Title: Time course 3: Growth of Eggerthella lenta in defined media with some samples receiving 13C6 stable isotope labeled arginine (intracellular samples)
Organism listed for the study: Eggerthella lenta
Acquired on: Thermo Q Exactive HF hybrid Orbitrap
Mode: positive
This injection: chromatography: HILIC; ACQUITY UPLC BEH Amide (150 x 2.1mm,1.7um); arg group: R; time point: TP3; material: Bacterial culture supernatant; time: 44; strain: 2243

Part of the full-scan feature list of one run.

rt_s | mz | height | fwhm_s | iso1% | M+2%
102 | 119.975 | 6.0e4 | 8 | - | -
102 | 173.128 | 5.4e4 | 10 | - | -
102 | 145.097 | 4.8e4 | 5 | - | -
103 | 60.045 | 6.0e5 | 64 | - | -
103 | 214.074 | 4.8e5 | 23 | - | -
103 | 182.976 | 2.7e5 | 27 | - | -
103 | 198.177 | 2.5e5 | 4 | - | -
103 | 124.076 | 1.5e5 | 6 | - | -
103 | 200.972 | 1.5e5 | 37 | - | -
103 | 284.207 | 8.9e4 | 7 | - | -
103 | 333.320 | 8.5e4 | 24 | - | -
103 | 214.977 | 7.8e4 | 4 | - | -
103 | 155.974 | 7.6e4 | 16 | - | -
103 | 404.817 | 5.7e4 | 10 | - | -
103 | 214.030 | 3.0e5 | 5 | - | -
103 | 144.989 | 1.8e5 | 18 | - | -
103 | 232.191 | 1.3e5 | 5 | - | -
103 | 128.963 | 5.3e4 | 11 | - | -
104 | 214.148 | 3.4e5 | 9 | - | -
104 | 284.332 | 1.8e5 | 2 | - | -
104 | 214.180 | 1.8e5 | 4 | - | -
104 | 214.124 | 8.4e4 | 18 | - | -
104 | 214.119 | 1.1e5 | 10 | - | -
104 | 141.992 | 5.8e4 | 3 | - | -
104 | 181.134 | 4.7e4 | 2 | - | -
105 | 174.113 | 8.2e4 | 3 | - | -
105 | 355.877 | 5.7e4 | 5 | - | -
106 | 241.999 | 2.6e5 | 4 | - | -
106 | 146.060 | 2.5e5 | 6 | - | -
106 | 283.175 | 2.3e5 | 11 | - | -
106 | 156.102 | 2.1e5 | 8 | - | -
106 | 357.824 | 4.8e4 | 8 | - | -
106 | 84.946 | 4.0e4 | 12 | - | -
106 | 93.045 | 5.4e5 | 3 | - | -
106 | 140.047 | 1.8e5 | 3 | - | -
106 | 243.997 | 1.1e5 | 3 | - | -
106 | 122.037 | 9.6e4 | 4 | - | -
107 | 92.037 | 5.2e5 | 16 | - | -
107 | 144.976 | 1.3e5 | 14 | - | -
107 | 99.014 | 8.4e4 | 6 | - | -
107 | 111.055 | 4.8e4 | 6 | - | -
107 | 337.121 | 4.6e4 | 9 | - | -
107 | 241.228 | 4.5e4 | 13 | - | -
107 | 183.962 | 4.4e4 | 6 | - | -
107 | 105.070 | 3.7e4 | 8 | - | -
108 | 332.316 | 3.2e5 | 26 | - | -
108 | 214.147 | 3.1e5 | 13 | 15 | -
108 | 184.989 | 1.3e5 | 8 | - | -
108 | 140.967 | 9.4e4 | 8 | - | -
108 | 217.098 | 7.2e4 | 18 | - | -
108 | 73.084 | 6.0e4 | 13 | - | -
108 | 103.958 | 5.0e4 | 4 | - | -
108 | 111.522 | 3.9e4 | 3 | - | -
108 | 336.803 | 3.7e4 | 8 | - | -
108 | 298.134 | 8.2e4 | 4 | - | -
108 | 200.074 | 5.4e4 | 7 | - | -
108 | 99.092 | 5.3e4 | 6 | - | -
108 | 89.107 | 5.3e4 | 4 | - | -
108 | 330.320 | 4.8e4 | 3 | - | -
108 | 404.816 | 4.8e4 | 3 | - | -
108 | 327.202 | 4.4e4 | 4 | - | -
108 | 290.887 | 4.1e4 | 6 | - | -
108 | 371.316 | 3.8e4 | 5 | - | -
109 | 344.228 | 6.2e5 | 11 | 19 | -
109 | 214.071 | 3.0e5 | 11 | - | -
109 | 198.177 | 2.4e5 | 6 | - | -
109 | 99.969 | 7.9e4 | 7 | - | -
109 | 160.133 | 4.7e4 | 3 | - | -
109 | 106.050 | 4.6e4 | 8 | - | -
109 | 232.113 | 4.1e4 | 5 | - | -
109 | 384.348 | 9.6e4 | 2 | - | -
109 | 197.168 | 9.3e4 | 11 | - | -
109 | 218.091 | 4.6e4 | 15 | - | -
110 | 221.011 | 7.2e4 | 3 | - | -
111 | 70.065 | 4.6e5 | 23 | - | -
111 | 194.118 | 5.7e4 | 11 | - | -
111 | 246.243 | 4.9e4 | 5 | - | -
111 | 289.294 | 4.7e4 | 6 | - | -
111 | 132.115 | 4.5e4 | 4 | - | -
111 | 438.379 | 3.8e4 | 3 | - | -
112 | 101.107 | 1.6e5 | 81 | - | -
112 | 213.208 | 6.0e4 | 3 | - | -
112 | 119.975 | 4.0e4 | 7 | - | -
112 | 260.169 | 3.9e4 | 4 | - | -
112 | 388.255 | 4.3e5 | 4 | - | -
112 | 214.112 | 2.2e5 | 13 | - | -
112 | 183.150 | 1.5e5 | 68 | - | -
112 | 99.014 | 8.8e4 | 4 | - | -
112 | 196.184 | 8.6e4 | 6 | - | -
112 | 187.981 | 6.6e4 | 14 | - | -
112 | 309.896 | 6.5e4 | 23 | - | -
112 | 245.866 | 5.3e4 | 5 | - | -
112 | 178.991 | 3.9e4 | 6 | - | -
113 | 214.150 | 2.0e5 | 4 | - | -
113 | 258.279 | 2.0e5 | 2 | - | -
113 | 329.317 | 1.7e5 | 36 | - | -
113 | 197.168 | 9.1e4 | 10 | - | -
113 | 200.237 | 8.7e4 | 6 | - | -
113 | 338.342 | 5.4e4 | 7 | - | -
113 | 214.212 | 4.8e4 | 5 | - | -
113 | 258.886 | 4.2e4 | 3 | - | -
113 | 198.177 | 2.6e5 | 4 | - | -
113 | 182.940 | 7.6e4 | 16 | - | -
113 | 196.119 | 7.1e4 | 12 | - | -
113 | 158.081 | 5.3e4 | 5 | - | -
113 | 88.968 | 4.4e4 | 4 | - | -
114 | 182.978 | 3.0e5 | 16 | - | -
114 | 139.999 | 1.6e5 | 20 | - | -
114 | 144.976 | 1.3e5 | 14 | - | -
114 | 144.977 | 1.3e5 | 7 | - | -
114 | 107.073 | 1.1e5 | 5 | - | -
114 | 179.064 | 4.5e4 | 7 | - | -
114 | 180.150 | 4.2e4 | 6 | - | -
114 | 122.477 | 4.1e4 | 3 | - | -
114 | 121.089 | 6.0e4 | 3 | - | -
114 | 213.974 | 5.2e4 | 11 | - | -
114 | 277.860 | 4.8e4 | 12 | - | -
115 | 123.094 | 2.5e5 | 4 | - | -
115 | 313.906 | 5.3e4 | 5 | - | -
115 | 177.980 | 5.1e4 | 27 | - | -
115 | 141.971 | 5.0e4 | 8 | - | -
116 | 122.102 | 4.2e5 | 5 | - | -
116 | 196.180 | 2.2e5 | 5 | - | -
116 | 432.281 | 2.1e5 | 7 | 26 | -
116 | 122.073 | 1.3e5 | 3 | - | -
116 | 122.122 | 1.2e5 | 7 | - | -
116 | 117.110 | 4.2e4 | 7 | - | -
116 | 208.181 | 2.0e5 | 74 | - | -
116 | 341.098 | 8.3e4 | 8 | - | -
116 | 99.014 | 7.9e4 | 7 | - | -
116 | 89.107 | 4.9e4 | 11 | - | -
117 | 214.067 | 1.9e5 | 10 | - | -
117 | 180.102 | 9.6e4 | 6 | - | -
117 | 109.023 | 4.1e4 | 17 | - | -
117 | 336.311 | 4.1e4 | 7 | - | -
117 | 200.074 | 4.0e4 | 6 | - | -
117 | 437.797 | 3.8e4 | 5 | - | -
117 | 161.973 | 3.7e4 | 6 | - | -
117 | 182.942 | 5.7e4 | 6 | - | -
117 | 214.205 | 4.9e4 | 7 | - | -
118 | 438.379 | 6.2e4 | 5 | - | -
118 | 119.071 | 4.4e4 | 38 | - | -
118 | 223.054 | 4.1e4 | 6 | - | -
118 | 227.175 | 1.7e5 | 11 | - | -
118 | 214.064 | 1.5e5 | 3 | - | -
118 | 476.307 | 1.5e5 | 4 | - | -
118 | 133.927 | 7.3e4 | 20 | - | -
118 | 208.154 | 5.4e4 | 15 | - | -
118 | 159.027 | 5.0e4 | 23 | - | -
118 | 90.507 | 4.9e4 | 15 | - | -
119 | 214.973 | 1.4e5 | 6 | - | -
119 | 213.212 | 1.4e5 | 6 | - | -
119 | 140.967 | 7.8e4 | 18 | - | -
119 | 97.965 | 5.6e4 | 5 | - | -
121 | 196.156 | 1.1e5 | 9 | - | -
121 | 198.196 | 8.4e4 | 5 | - | -
121 | 99.014 | 7.4e4 | 3 | - | -
121 | 141.969 | 7.3e4 | 4 | - | -
121 | 214.126 | 7.0e4 | 14 | - | -
121 | 196.187 | 5.1e4 | 5 | - | -
121 | 179.064 | 4.7e4 | 6 | - | -
121 | 110.060 | 4.4e4 | 23 | - | -
122 | 214.034 | 3.0e5 | 10 | - | -
122 | 198.177 | 2.8e5 | 10 | - | -
122 | 214.151 | 1.7e5 | 7 | - | -
122 | 74.094 | 1.6e5 | 8 | - | -
122 | 183.985 | 1.4e5 | 3 | - | -
122 | 141.928 | 7.4e4 | 14 | - | -
122 | 136.022 | 6.4e4 | 51 | - | -
122 | 74.085 | 6.3e4 | 14 | - | -
122 | 99.969 | 5.9e4 | 14 | - | -
122 | 221.994 | 5.7e4 | 35 | - | -
122 | 193.143 | 3.8e4 | 5 | - | -
122 | 214.978 | 8.4e4 | 5 | - | -
122 | 342.337 | 6.4e4 | 2 | - | -
122 | 213.975 | 4.4e4 | 5 | - | -
122 | 153.139 | 4.0e4 | 12 | - | -
123 | 184.989 | 1.2e5 | 8 | - | -
123 | 198.979 | 1.1e5 | 6 | - | -
123 | 297.917 | 1.1e5 | 6 | - | -
123 | 144.976 | 1.1e5 | 19 | - | -
123 | 208.170 | 6.6e4 | 128 | - | -
123 | 77.999 | 6.1e4 | 30 | - | -
123 | 184.540 | 5.1e4 | 11 | - | -
123 | 336.312 | 3.8e4 | 2 | - | -
123 | 232.137 | 4.8e5 | 7 | - | -
123 | 214.030 | 2.6e5 | 4 | 15 | -
123 | 224.201 | 2.5e5 | 345 | - | -
123 | 276.897 | 2.3e5 | 7 | - | -
123 | 404.817 | 1.3e5 | 8 | - | -
123 | 520.333 | 9.3e4 | 5 | - | -
123 | 204.105 | 5.5e4 | 6 | - | -
123 | 196.218 | 5.1e4 | 5 | - | -
123 | 313.144 | 4.6e4 | 4 | - | -
123 | 98.014 | 4.6e4 | 4 | - | -
123 | 298.916 | 4.0e4 | 5 | - | -
123 | 214.042 | 3.9e4 | 5 | - | -
124 | 214.144 | 2.3e5 | 8 | - | -
124 | 316.903 | 1.9e5 | 6 | - | -
124 | 241.003 | 1.5e5 | 6 | - | -
124 | 203.971 | 1.5e5 | 6 | - | -
124 | 197.168 | 9.7e4 | 9 | - | -
124 | 275.877 | 9.2e4 | 6 | - | -
124 | 560.328 | 4.7e4 | 4 | - | -
124 | 181.015 | 4.7e4 | 7 | - | -
124 | 449.815 | 4.5e4 | 10 | - | -
125 | 196.180 | 2.4e5 | 40 | - | -
125 | 197.980 | 2.3e5 | 7 | - | -
125 | 258.886 | 2.0e5 | 7 | - | -
125 | 214.060 | 1.1e5 | 15 | - | -
125 | 363.790 | 8.7e4 | 8 | - | -
125 | 182.998 | 8.1e4 | 21 | - | -
125 | 153.983 | 7.9e4 | 5 | - | -
125 | 99.013 | 7.0e4 | 5 | - | -
125 | 228.008 | 6.9e4 | 43 | - | -
125 | 217.098 | 5.9e4 | 11 | - | -
125 | 105.070 | 4.7e4 | 12 | - | -
125 | 246.243 | 4.0e4 | 4 | - | -
125 | 402.822 | 4.0e4 | 4 | - | -
125 | 176.960 | 3.0e5 | 6 | - | -
125 | 130.967 | 3.0e5 | 8 | - | -
125 | 196.159 | 2.4e5 | 125 | - | -
125 | 301.913 | 1.3e5 | 6 | - | -
125 | 144.977 | 1.2e5 | 7 | - | -
125 | 169.977 | 1.1e5 | 6 | - | -
125 | 196.184 | 9.2e4 | 8 | - | -
125 | 156.954 | 9.0e4 | 5 | - | -
125 | 182.969 | 8.6e4 | 5 | - | -
125 | 213.207 | 7.8e4 | 6 | - | -
125 | 118.068 | 7.5e4 | 2 | - | -
125 | 233.141 | 5.9e4 | 12 | - | -
125 | 214.048 | 4.4e4 | 5 | - | -
125 | 213.197 | 4.0e4 | 14 | - | -
126 | 196.152 | 9.5e4 | 8 | - | -
126 | 300.915 | 8.0e4 | 6 | - | -
126 | 212.165 | 6.3e4 | 9 | - | -
126 | 564.359 | 5.6e4 | 8 | - | -
126 | 160.949 | 5.5e4 | 6 | - | -
126 | 228.232 | 5.4e4 | 21 | - | -
126 | 145.105 | 5.0e4 | 12 | - | -
126 | 214.211 | 4.4e4 | 9 | - | -
126 | 111.055 | 4.1e4 | 24 | - | -
128 | 302.269 | 2.0e5 | 6 | - | -
128 | 141.967 | 1.5e5 | 10 | - | -
128 | 432.239 | 3.7e4 | 4 | - | -
128 | 141.953 | 2.3e5 | 14 | - | -
128 | 127.087 | 5.2e4 | 15 | - | -
128 | 432.823 | 3.9e4 | 7 | - | -
129 | 145.097 | 3.1e5 | 8 | - | -
129 | 214.054 | 6.5e4 | 6 | - | -
129 | 84.045 | 4.5e4 | 12 | - | -
129 | 80.050 | 4.3e4 | 6 | - | -
129 | 106.086 | 4.0e4 | 4 | - | -
129 | 178.991 | 4.0e4 | 9 | - | -
129 | 196.121 | 6.4e4 | 11 | - | -
129 | 99.948 | 4.4e4 | 16 | - | -
130 | 369.384 | 1.3e5 | 4 | - | -
130 | 113.071 | 8.8e4 | 8 | - | -
130 | 341.244 | 5.0e4 | 5 | - | -
130 | 117.110 | 4.0e4 | 21 | - | -
131 | 74.060 | 2.0e5 | 6 | - | -
131 | 286.213 | 2.0e5 | 7 | - | -
131 | 274.274 | 1.9e5 | 8 | 22 | -
131 | 103.087 | 1.5e5 | 63 | - | -
131 | 85.076 | 1.3e5 | 13 | - | -
131 | 197.168 | 1.1e5 | 13 | - | -
131 | 366.798 | 7.1e4 | 12 | - | -
131 | 194.118 | 7.0e4 | 42 | - | -
131 | 74.085 | 6.5e4 | 43 | - | -
131 | 74.108 | 6.3e4 | 26 | - | -
131 | 229.200 | 5.8e4 | 16 | - | -
131 | 210.185 | 5.7e4 | 14 | - | -
131 | 184.134 | 5.2e4 | 38 | - | -
131 | 99.055 | 4.7e4 | 5 | - | -
131 | 187.981 | 4.3e4 | 11 | - | -
131 | 168.920 | 3.9e4 | 6 | - | -
131 | 196.161 | 2.0e5 | 11 | - | -
131 | 214.119 | 6.8e4 | 6 | - | -
131 | 219.048 | 5.4e4 | 42 | - | -
131 | 227.220 | 4.5e4 | 5 | - | -
131 | 213.868 | 3.8e4 | 5 | - | -
131 | 178.035 | 3.7e4 | 8 | - | -
132 | 159.027 | 4.9e4 | 6 | - | -
132 | 198.177 | 2.8e5 | 12 | - | -
132 | 218.121 | 1.1e5 | 10 | - | -
132 | 99.969 | 6.2e4 | 5 | - | -
132 | 608.385 | 4.9e4 | 4 | - | -
132 | 214.134 | 4.8e4 | 8 | - | -
132 | 248.863 | 4.7e4 | 9 | - | -
132 | 99.092 | 4.1e4 | 8 | - | -
132 | 268.140 | 4.1e4 | 6 | - | -
132 | 132.115 | 4.1e4 | 9 | - | -
132 | 437.796 | 3.7e4 | 12 | - | -
133 | 128.963 | 4.4e4 | 11 | - | -
134 | 176.144 | 4.4e4 | 33 | - | -
134 | 152.107 | 4.2e4 | 6 | - | -
134 | 146.097 | 3.8e4 | 16 | - | -
134 | 124.076 | 9.7e4 | 12 | - | -
134 | 214.128 | 5.9e4 | 6 | - | -
134 | 277.860 | 5.4e4 | 9 | - | -
134 | 212.165 | 5.0e4 | 2 | - | -
134 | 345.036 | 4.7e4 | 4 | - | -
134 | 145.170 | 4.3e4 | 5 | - | -
134 | 198.134 | 3.9e4 | 16 | - | -
135 | 316.321 | 7.9e4 | 5 | - | -
136 | 104.959 | 4.9e4 | 18 | - | -
136 | 432.823 | 4.3e4 | 4 | - | -
136 | 214.972 | 1.5e5 | 8 | - | -
136 | 213.213 | 1.5e5 | 8 | - | -
136 | 231.130 | 7.2e4 | 4 | - | -
136 | 464.723 | 6.3e4 | 20 | - | -
136 | 87.004 | 5.3e4 | 11 | - | -
137 | 184.540 | 4.7e4 | 11 | - | -
138 | 196.156 | 9.5e4 | 12 | - | -
138 | 99.014 | 6.8e4 | 7 | - | -
138 | 73.076 | 2.6e5 | 101 | - | -
138 | 214.144 | 2.3e5 | 5 | - | -
138 | 108.518 | 9.7e4 | 10 | - | -
138 | 431.824 | 5.3e4 | 26 | - | -
138 | 218.091 | 5.0e4 | 17 | - | -
139 | 214.067 | 1.9e5 | 11 | - | -
139 | 299.306 | 8.5e4 | 8 | - | -
139 | 230.248 | 5.6e4 | 19 | - | -
139 | 97.973 | 4.9e4 | 4 | - | -
139 | 332.316 | 6.0e5 | 5 | 22 | -
139 | 430.390 | 2.0e5 | 4 | - | -
139 | 214.151 | 1.6e5 | 6 | - | -
139 | 214.978 | 8.5e4 | 17 | - | -
139 | 182.940 | 7.0e4 | 45 | - | -
139 | 200.074 | 4.5e4 | 19 | - | -
139 | 462.147 | 4.3e4 | 5 | - | -
139 | 213.976 | 3.8e4 | 7 | - | -
139 | 203.125 | 3.8e4 | 10 | - | -
140 | 196.152 | 7.6e4 | 9 | - | -
140 | 109.022 | 4.4e4 | 7 | - | -
141 | 105.070 | 4.6e4 | 41 | - | -
141 | 227.220 | 3.8e4 | 5 | - | -
141 | 288.290 | 4.0e5 | 6 | 23 | -
141 | 313.322 | 1.8e5 | 4 | - | -
141 | 214.119 | 1.2e5 | 12 | - | -
141 | 196.183 | 9.1e4 | 9 | - | -
141 | 113.035 | 8.6e4 | 4 | - | -
141 | 358.368 | 7.5e4 | 4 | - | -
141 | 217.098 | 6.7e4 | 11 | - | -
141 | 196.206 | 6.4e4 | 5 | - | -
141 | 313.144 | 6.3e4 | 30 | - | -
141 | 99.969 | 5.2e4 | 3 | - | -
141 | 151.097 | 4.4e4 | 19 | - | -
142 | 353.911 | 2.2e5 | 5 | - | -
142 | 182.191 | 1.7e5 | 12 | - | -
142 | 312.884 | 1.2e5 | 6 | - | -
142 | 198.196 | 9.7e4 | 21 | - | -
142 | 223.054 | 5.2e4 | 11 | - | -
142 | 142.004 | 1.9e5 | 33 | - | -
142 | 190.090 | 1.4e5 | 13 | - | -
142 | 196.188 | 6.4e4 | 15 | - | -
142 | 115.095 | 4.1e4 | 39 | - | -
143 | 304.902 | 4.2e4 | 19 | - | -
143 | 89.107 | 4.1e4 | 12 | - | -
143 | 210.185 | 4.1e4 | 6 | - | -
144 | 214.112 | 1.8e5 | 14 | - | -
144 | 141.990 | 7.8e4 | 28 | - | -
144 | 196.220 | 7.2e4 | 46 | - | -
144 | 183.031 | 6.5e4 | 20 | - | -
144 | 99.055 | 5.3e4 | 27 | - | -
144 | 97.973 | 4.6e4 | 6 | - | -
144 | 316.212 | 2.0e5 | 4 | - | -
144 | 204.105 | 1.8e5 | 12 | - | -
144 | 197.168 | 9.2e4 | 11 | - | -
144 | 217.098 | 6.0e4 | 2 | - | -
144 | 165.139 | 5.0e4 | 19 | - | -
144 | 206.067 | 4.7e4 | 6 | - | -
144 | 99.948 | 3.9e4 | 14 | - | -
145 | 102.055 | 9.0e4 | 34 | - | -
145 | 194.159 | 4.2e4 | 5 | - | -
145 | 80.050 | 3.9e4 | 5 | - | -
145 | 141.952 | 2.1e5 | 13 | - | -
145 | 144.976 | 1.0e5 | 43 | - | -
145 | 97.965 | 5.5e4 | 3 | - | -
145 | 159.027 | 4.9e4 | 20 | - | -
146 | 214.070 | 3.2e5 | 6 | - | -
146 | 214.031 | 2.8e5 | 19 | - | -
146 | 233.122 | 6.1e4 | 21 | - | -
146 | 212.165 | 5.6e4 | 15 | - | -
146 | 144.992 | 3.9e4 | 16 | - | -
146 | 155.154 | 1.4e5 | 8 | - | -
146 | 231.130 | 6.2e4 | 5 | - | -
146 | 154.123 | 5.3e4 | 34 | - | -
146 | 355.877 | 5.1e4 | 21 | - | -
146 | 180.150 | 4.0e4 | 8 | - | -
147 | 99.013 | 5.2e4 | 6 | - | -
148 | 270.316 | 1.6e5 | 5 | - | -
148 | 214.205 | 5.2e4 | 23 | - | -
148 | 399.247 | 5.6e4 | 7 | - | -
148 | 187.981 | 4.9e4 | 13 | - | -
148 | 100.039 | 4.5e4 | 24 | - | -
149 | 272.295 | 5.2e5 | 4 | 24 | -
149 | 184.989 | 1.2e5 | 14 | - | -
149 | 218.154 | 7.0e4 | 26 | - | -
149 | 209.946 | 5.9e4 | 22 | - | -
